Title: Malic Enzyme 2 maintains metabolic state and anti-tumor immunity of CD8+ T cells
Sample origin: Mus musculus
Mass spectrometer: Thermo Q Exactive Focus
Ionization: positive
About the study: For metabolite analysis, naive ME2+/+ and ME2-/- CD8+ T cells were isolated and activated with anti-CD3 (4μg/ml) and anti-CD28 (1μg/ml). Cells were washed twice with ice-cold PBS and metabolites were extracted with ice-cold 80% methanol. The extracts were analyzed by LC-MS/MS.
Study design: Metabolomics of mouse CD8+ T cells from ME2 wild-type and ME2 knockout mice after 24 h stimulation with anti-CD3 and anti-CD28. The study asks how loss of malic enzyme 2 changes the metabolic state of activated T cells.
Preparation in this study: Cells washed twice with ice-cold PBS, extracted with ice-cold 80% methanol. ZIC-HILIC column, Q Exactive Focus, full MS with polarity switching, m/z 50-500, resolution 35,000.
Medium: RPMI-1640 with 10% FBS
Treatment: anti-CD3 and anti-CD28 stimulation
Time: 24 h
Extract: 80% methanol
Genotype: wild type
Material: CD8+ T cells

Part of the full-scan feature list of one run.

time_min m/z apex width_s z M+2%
14.74 349.913 4.0e6 7 - -
14.74 431.916 3.8e6 8 - -
14.74 247.964 2.8e6 6 - -
14.74 513.919 2.6e6 7 - -
14.74 351.921 2.4e6 20 - -
14.74 559.945 2.4e6 6 - -
14.76 104.992 3.4e8 6 - -
14.76 432.921 1.7e7 20 - -
14.76 535.984 6.7e6 7 - -
14.76 617.987 4.5e6 8 - -
14.76 699.990 3.8e6 8 - -
14.76 411.970 3.3e6 7 - -
14.76 702.891 2.7e6 17 - -
14.78 128.953 7.9e7 47 - -
14.78 492.942 1.6e7 27 - -
14.78 574.945 9.8e6 25 - -
14.78 456.924 3.7e6 15 - -
14.79 90.977 5.4e6 46 - -
14.79 268.988 5.2e6 13 - -
14.79 656.948 3.8e6 22 - -
14.79 620.888 3.4e6 16 - -
14.79 597.470 2.7e6 16 - -
14.81 104.992 3.8e8 6 - -
14.81 186.995 3.5e8 16 - -
14.81 596.927 1.9e7 24 - -
14.81 514.924 1.6e7 24 - -
14.81 678.930 1.3e7 26 - -
14.81 172.980 8.5e6 42 - -
14.81 649.951 7.7e6 29 - -
14.81 485.944 7.2e6 23 - -
14.81 620.930 6.4e6 16 - -
14.81 690.952 6.4e6 30 - -
14.81 661.932 4.6e6 20 - -
14.81 772.955 4.3e6 21 - -
14.81 842.936 4.3e6 22 - -
14.81 444.943 4.2e6 28 - -
14.81 579.928 3.9e6 17 - -
14.81 497.925 3.9e6 21 - -
14.81 442.950 3.3e6 42 - -
14.81 784.894 2.5e6 13 - -
14.83 104.992 3.7e8 5 - -
14.83 608.949 9.4e6 21 - -
14.83 760.933 7.7e6 25 - -
14.83 360.947 3.3e6 36 - -
14.83 556.469 2.9e6 15 2 -
14.83 527.448 2.9e6 11 - -
14.83 680.909 2.9e6 23 - -
14.83 755.915 2.5e6 7 - -
14.87 567.948 9.3e6 22 - -
14.87 555.967 9.0e6 32 - -
14.87 473.964 7.9e6 28 - -
14.87 637.970 6.8e6 28 - -
14.87 731.954 6.0e6 18 - -
14.87 702.934 4.4e6 21 - -
14.87 538.927 4.2e6 17 - -
14.87 515.467 4.1e6 16 - -
14.87 813.957 4.0e6 17 - -
14.87 508.990 3.9e6 37 - -
14.87 743.935 3.8e6 17 - -
14.87 825.937 3.4e6 10 - -
14.87 650.452 2.6e6 17 - -
14.89 514.966 1.1e7 29 - -
14.89 526.946 7.4e6 29 - -
14.89 678.973 5.3e6 37 - -
14.89 344.984 5.2e6 42 - -
14.89 609.451 3.7e6 9 - -
14.89 784.937 2.9e6 18 - -
14.89 568.449 2.6e6 11 - -
14.91 596.969 9.0e6 17 - -
14.91 432.962 3.8e6 32 - -
14.91 770.962 3.6e6 38 - -
14.91 854.958 3.5e6 30 - -
14.91 633.454 2.4e6 10 - -
14.93 104.992 4.2e8 7 - -
14.95 936.960 3.4e6 7 - -
14.95 895.959 2.8e6 17 - -
14.95 486.446 2.6e6 13 - -
14.97 269.007 6.9e6 24 - -
14.97 268.988 6.3e6 14 - -
14.97 186.989 3.2e6 15 - -
14.97 433.023 2.4e6 6 - -
14.97 777.969 2.4e6 9 - -
14.99 104.992 4.0e8 7 - -
14.99 254.982 3.9e7 44 - -
14.99 336.986 8.8e6 41 - -
14.99 206.055 7.0e6 10 - -
14.99 228.037 6.8e6 10 - -
14.99 638.052 3.7e6 9 - -
14.99 540.973 3.1e6 39 - -
15.01 144.985 8.1e6 45 - -
15.01 184.073 5.3e6 10 - -
15.01 392.043 5.0e6 9 - -
15.01 426.987 3.4e6 37 - -
15.02 310.040 7.3e6 10 - -
15.02 474.046 5.3e6 10 - -
15.02 524.953 4.6e6 40 - -
15.02 556.049 4.2e6 15 - -
15.02 516.986 4.2e6 41 - -
15.02 568.449 2.8e6 9 - -
15.06 104.992 3.7e8 5 - -
15.06 603.931 2.9e6 11 - -
15.06 186.991 2.5e6 7 - -
15.08 84.557 3.6e6 20 - -
15.10 104.992 3.8e8 5 - -
15.10 531.960 3.6e6 28 - -
15.10 674.455 2.9e6 14 - -
15.12 714.955 5.6e6 37 - -
15.14 538.968 9.3e7 38 - -
15.14 292.959 9.3e7 42 - -
15.14 456.965 6.8e7 39 - -
15.14 374.962 5.8e7 41 1 -
15.14 268.989 7.5e6 17 1 -
15.14 269.007 6.7e6 10 - -
15.14 580.471 6.5e6 28 - -
15.14 755.956 6.0e6 30 - -
15.14 444.985 6.0e6 32 - -
15.14 472.997 5.8e6 40 - -
15.14 606.956 5.2e6 37 - -
15.14 719.972 4.6e6 33 - -
15.14 433.024 2.9e6 9 - -
15.14 544.483 2.7e6 16 - -
15.14 572.963 2.7e6 16 - -
15.14 269.059 2.5e6 16 - -
15.16 104.992 4.6e8 7 - -
15.16 539.972 1.1e7 36 - -
15.16 519.980 5.4e6 29 - -
15.16 468.946 4.7e6 39 - -
15.16 688.959 4.7e6 37 - -
15.16 501.995 3.4e6 32 - -
15.16 756.458 3.1e6 13 - -
15.16 633.454 3.0e6 11 - -
15.16 802.473 2.9e6 14 - -
15.16 432.984 2.9e6 5 - -
15.18 497.967 1.7e7 37 - -
15.18 724.988 4.4e6 19 - -
15.18 847.992 2.6e6 17 - -
15.18 849.940 2.5e6 14 - -
15.20 673.954 7.7e6 36 - -
15.20 808.939 7.6e6 36 - -
15.20 539.470 6.2e6 18 - -
15.20 785.479 5.7e6 23 - -
15.20 919.962 4.9e6 10 - -
15.20 695.967 2.9e6 13 - -
15.20 590.993 2.8e6 36 - -
15.20 419.992 2.6e6 37 - -
15.22 829.004 7.7e6 30 - -
15.22 801.972 4.8e6 18 - -
15.22 642.985 4.8e6 22 - -
15.22 966.024 4.8e6 14 - -
15.22 989.985 4.6e6 13 - -
15.22 390.994 4.1e6 41 - -
15.22 890.942 3.7e6 38 - -
15.22 704.979 3.0e6 34 - -
15.22 748.004 2.9e6 13 - -
15.22 662.976 2.6e6 33 - -
15.22 515.027 2.5e6 17 - -
15.22 806.991 2.5e6 18 - -
15.22 685.934 2.4e6 28 - -
15.23 353.005 4.6e6 37 - -
15.23 896.503 4.4e6 15 - -
15.23 748.990 3.9e6 4 - -
15.23 754.009 3.8e6 8 - -
15.23 585.484 3.0e6 14 - -
15.23 186.989 2.8e6 5 - -
15.23 966.526 2.5e6 14 - -
15.23 583.998 2.5e6 31 - -
15.23 852.965 2.5e6 32 - -
15.25 104.992 4.2e8 3 - -
15.25 664.998 1.4e7 33 - -
15.25 773.498 7.7e6 15 - -
15.25 720.516 6.9e6 15 - -
15.25 867.984 6.4e6 25 - -
15.25 802.519 6.3e6 14 - -
15.25 691.996 5.0e6 15 - -
15.25 707.988 4.2e6 11 - -
15.25 878.961 4.1e6 23 - -
15.25 911.007 3.9e6 16 - -
15.25 795.010 3.5e6 14 - -
15.25 777.969 3.1e6 11 - -
15.25 836.011 3.1e6 14 - -
15.25 597.512 2.8e6 9 - -
15.25 667.488 2.5e6 18 - -
15.27 268.998 1.0e9 39 1 -
15.27 186.995 4.2e8 24 - -
15.27 351.001 2.6e8 38 - -
15.27 598.014 4.0e7 31 - -
15.27 680.017 3.2e7 28 - -
15.27 690.994 2.9e7 19 - -
15.27 866.980 2.5e7 31 - -
15.27 418.988 2.1e7 39 - -
15.27 948.983 1.3e7 21 - -
15.27 621.975 1.2e7 36 - -
15.27 703.978 1.1e7 32 - -
15.27 855.000 1.1e7 16 - -
15.27 435.008 1.1e7 34 - -
15.27 486.488 8.4e6 19 - -
15.27 543.982 7.8e6 19 - -
15.27 884.020 7.7e6 11 - -
15.27 662.475 6.2e6 21 - -
15.27 621.473 6.1e6 30 - -
15.27 625.985 6.1e6 15 - -
15.27 568.992 5.9e6 10 - -
15.27 601.983 5.9e6 31 - -
15.27 84.557 5.8e6 14 - -
15.27 293.963 5.7e6 42 - -
15.27 609.993 5.6e6 17 - -
15.27 855.501 5.3e6 15 - -
15.27 937.504 4.3e6 14 - -
15.27 765.989 4.1e6 15 - -
15.27 867.482 4.0e6 15 - -
15.27 884.522 3.9e6 14 - -
15.27 188.999 3.8e6 41 - -
15.27 736.967 3.3e6 18 - -
15.27 278.944 3.3e6 45 - -
15.27 818.970 3.2e6 14 - -
15.27 815.002 3.2e6 7 - -
15.27 978.506 3.0e6 13 - -
15.27 744.979 2.7e6 7 1 -
15.27 877.012 2.7e6 10 - -
15.27 502.980 2.5e6 10 - -
15.29 515.007 4.7e8 32 1 -
15.29 433.004 4.6e8 36 1 -
15.29 104.992 4.4e8 6 - -
15.29 597.010 2.6e8 31 - -
15.29 679.013 1.8e8 29 - -
15.29 761.016 1.2e8 28 - -
15.29 843.019 8.5e7 25 1 -
15.29 526.988 5.5e7 26 1 -
15.29 567.989 5.4e7 26 - -
15.29 784.977 4.6e7 31 1 -
15.29 608.991 4.2e7 16 - -
15.29 925.022 3.4e7 18 1 -
15.29 649.992 3.2e7 24 2 -
15.29 485.986 2.9e7 25 - -
15.29 731.995 2.5e7 16 - -
15.29 352.004 2.4e7 37 - -
15.29 500.992 2.4e7 37 - -
15.29 579.970 2.1e7 32 1 -
15.29 772.997 1.8e7 15 - -
15.29 568.491 1.6e7 18 - -
15.29 813.998 1.6e7 16 - -
15.29 582.995 1.6e7 37 - -
15.29 743.976 1.4e7 21 2 -
15.29 609.492 1.3e7 16 - -
15.29 638.012 1.2e7 17 2 -
15.29 825.979 1.1e7 16 2 -
15.29 732.497 1.1e7 15 - -
15.29 599.015 1.0e7 30 - -
15.29 584.983 9.5e6 17 - -
15.29 691.496 9.4e6 17 - -
15.29 896.001 9.3e6 16 1 -
15.29 591.951 8.1e6 24 - -
15.29 937.003 7.9e6 14 - -
15.29 907.982 7.7e6 21 - -
15.29 679.515 6.9e6 11 - -
15.29 457.969 6.9e6 39 - -
15.29 814.500 6.5e6 16 - -
15.29 763.021 6.1e6 24 - -
15.29 560.981 5.9e6 25 - -
15.29 796.958 5.9e6 19 - -
15.29 978.004 5.7e6 14 - -
15.29 703.476 5.3e6 25 - -
15.29 498.469 5.2e6 31 - -
15.29 93.669 4.2e6 18 - -
15.29 925.524 3.9e6 16 - -
15.29 789.990 3.7e6 8 - -
15.29 960.964 3.6e6 21 - -
15.29 595.974 3.2e6 16 - -
15.29 888.993 3.0e6 14 - -
15.29 654.965 2.9e6 13 - -
15.29 725.489 2.8e6 6 - -
15.29 106.996 2.8e6 8 - -
15.29 721.018 2.7e6 9 - -
15.29 672.005 2.6e6 6 - -
15.29 677.977 2.5e6 9 - -
15.29 708.489 2.5e6 5 - -
15.29 830.992 2.5e6 9 - -
15.29 936.959 2.5e6 6 - -
15.31 620.972 8.4e7 36 - -
15.31 702.975 7.3e7 33 - -
15.31 762.020 2.5e7 26 - -
15.31 187.998 1.8e7 41 - -
15.31 720.015 1.7e7 15 - -
15.31 661.973 1.7e7 29 - -
15.31 527.489 1.6e7 22 - -
15.31 802.018 1.4e7 13 1 -
15.31 517.012 1.4e7 31 - -
15.31 644.933 1.2e7 39 - -
15.31 271.002 1.2e7 39 - -
15.31 105.996 1.0e7 41 - -
15.31 75.446 8.8e6 29 - -
15.31 747.001 8.7e6 32 - -
15.31 681.018 7.7e6 25 - -
15.31 843.521 6.8e6 7 - -
15.31 761.518 6.6e6 15 - -
15.31 845.025 5.9e6 23 - -
15.31 683.986 4.5e6 11 - -
15.31 666.986 4.4e6 17 - -
15.31 908.483 4.3e6 16 - -
15.31 732.999 3.9e6 11 - -
15.31 949.485 3.7e6 13 2 -
15.31 622.976 3.4e6 24 - -
15.31 78.108 3.3e6 32 - -
15.31 883.976 3.3e6 16 - -
15.31 486.989 3.0e6 18 - -
15.31 415.964 2.7e6 18 - -
15.31 993.010 2.5e6 16 - -
15.33 550.949 7.7e6 38 - -
15.33 632.952 7.1e6 31 - -
15.33 837.959 5.6e6 16 - -
15.33 448.978 3.4e6 8 - -
15.33 530.981 3.3e6 7 - -
15.33 366.975 3.0e6 6 - -
15.35 104.992 3.9e8 3 - -
15.35 226.988 5.3e7 46 - -
15.35 726.936 1.1e7 38 - -
15.35 562.930 1.1e7 40 - -
15.35 578.961 5.8e6 39 - -
15.35 284.972 5.5e6 8 - -
15.35 660.964 3.1e6 38 - -
15.35 685.934 2.8e6 7 - -
15.37 128.953 8.2e7 5 - -
15.37 250.949 1.5e7 6 - -
15.37 332.952 1.1e7 6 - -
15.37 480.927 1.1e7 7 - -
15.37 398.923 9.6e6 5 - -
15.37 496.958 9.2e6 41 - -
15.37 316.921 8.3e6 6 - -
15.37 414.955 8.3e6 7 - -
15.37 509.947 7.0e6 39 - -
15.37 603.931 2.7e6 9 - -
15.39 104.992 1.9e8 3 - -
15.39 262.981 3.9e6 10 - -
15.39 186.912 3.2e6 11 - -
15.41 128.953 5.0e7 5 - -
15.41 142.948 5.6e6 10 - -
15.41 234.918 5.1e6 8 - -
15.41 274.910 4.4e6 8 - -
15.41 180.978 2.6e6 17 - -
15.41 226.904 2.5e6 11 - -
15.45 184.073 3.9e6 8 - -
15.48 181.028 2.5e6 8 - -
15.52 104.992 2.2e7 7 - -
15.52 128.954 9.6e6 5 - -
15.52 74.096 3.2e6 15 1 -
15.59 104.992 1.0e7 6 - -
15.70 140.002 7.2e6 21 - -
15.82 140.002 7.6e6 10 - -
15.92 399.144 2.7e6 28 1 5
16.01 140.002 8.9e6 9 - -
16.01 181.028 4.0e6 32 - -
16.18 181.028 4.3e6 9 - -
16.24 140.002 9.8e6 6 - -
16.28 181.028 4.6e6 6 - -
16.37 181.028 4.6e6 8 1 -
16.47 140.002 1.1e7 7 - -
16.53 181.028 4.7e6 8 - -
16.60 158.012 5.1e6 152 1 -
16.62 140.002 1.1e7 4 - -
16.66 140.002 1.1e7 15 - -
16.69 181.028 4.3e6 9 - -
16.80 140.002 1.1e7 3 - -
16.91 140.002 1.1e7 11 - -
16.91 181.028 4.2e6 60 - -
16.98 133.097 5.2e6 15 1 -
16.98 116.071 4.9e6 5 1 -
17.15 140.002 1.1e7 36 - -
17.56 175.119 6.6e7 5 - -
17.61 175.119 7.7e7 10 1 -
17.61 176.122 5.0e6 19 1 -
17.68 140.002 1.0e7 4 - -
17.77 140.002 1.0e7 7 - -
17.91 181.028 3.3e6 8 - -
17.99 175.119 2.6e7 5 - -
17.99 181.028 3.6e6 5 - -
18.06 140.002 1.0e7 17 - -
18.11 181.028 3.4e6 7 - -
18.12 158.012 4.5e6 6 - -
18.27 140.002 1.0e7 14 - -
18.27 158.012 4.8e6 14 - -
18.27 181.028 3.3e6 62 - -
18.27 142.035 2.4e6 14 - -
18.50 142.035 2.7e6 17 - -
18.52 140.002 9.8e6 17 - -
18.52 165.051 2.7e6 38 - -
18.61 158.012 4.8e6 17 - -
18.74 158.012 5.0e6 18 - -
18.74 142.035 3.2e6 18 - -
18.76 140.002 1.0e7 15 - -
19.02 142.035 2.9e6 7 - -
19.03 158.012 4.7e6 6 - -
19.20 140.002 9.1e6 7 - -
19.20 158.012 4.5e6 9 - -
19.20 142.035 3.1e6 8 - -
19.25 200.023 2.5e6 90 - -
19.26 181.028 2.7e6 7 - -
19.34 181.028 2.6e6 20 - -
19.38 140.002 9.7e6 16 - -
19.38 158.012 4.7e6 26 - -
19.38 165.051 2.8e6 79 1 17
